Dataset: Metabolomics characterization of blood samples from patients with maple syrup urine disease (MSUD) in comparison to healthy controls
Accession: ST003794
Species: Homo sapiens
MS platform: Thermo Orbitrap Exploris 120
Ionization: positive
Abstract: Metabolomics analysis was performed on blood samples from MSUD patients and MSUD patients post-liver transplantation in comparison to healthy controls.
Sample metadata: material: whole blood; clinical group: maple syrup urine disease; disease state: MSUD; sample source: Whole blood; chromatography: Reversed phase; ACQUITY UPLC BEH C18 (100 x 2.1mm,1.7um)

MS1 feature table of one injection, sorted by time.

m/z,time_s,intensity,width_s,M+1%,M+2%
539.052,49,1.2e5,3,-,-
484.277,49,1.4e6,2,30,-
192.159,49,1.3e6,1,-,-
97.028,49,8.9e5,2,-,-
229.634,49,8.1e5,2,27,-
337.064,49,6.0e5,3,-,-
239.020,49,4.4e5,2,-,-
77.568,49,4.3e5,2,-,-
158.118,49,4.0e5,3,-,-
230.114,49,3.1e5,3,-,-
332.091,49,2.9e5,2,-,-
394.113,49,2.7e5,2,-,-
133.050,49,2.5e5,2,-,-
351.097,49,2.3e5,3,-,-
376.014,49,2.3e5,3,-,-
73.275,49,2.3e5,2,-,-
259.134,49,2.2e5,3,-,-
135.084,49,2.2e5,2,-,-
86.097,49,2.1e5,2,-,-
255.232,49,1.7e5,4,-,-
260.097,49,1.7e5,1,-,-
412.042,49,1.7e5,3,-,-
751.021,49,1.6e5,3,-,-
461.988,49,1.4e5,4,-,-
237.028,49,1.2e5,3,-,-
223.634,50,9.3e5,2,32,-
170.033,50,6.5e5,3,-,-
87.264,50,5.0e5,4,-,-
293.089,50,4.7e5,2,-,-
119.086,50,4.6e5,6,-,-
174.991,50,4.4e5,4,-,-
119.018,50,4.0e5,3,-,-
128.023,50,3.7e5,2,-,-
446.109,50,2.6e5,4,-,-
723.558,50,2.5e5,2,93,-
571.002,50,2.4e5,3,-,-
97.029,50,2.4e5,2,-,-
377.014,50,2.1e5,4,-,-
407.107,50,2.1e5,2,-,-
569.994,50,1.6e5,2,-,-
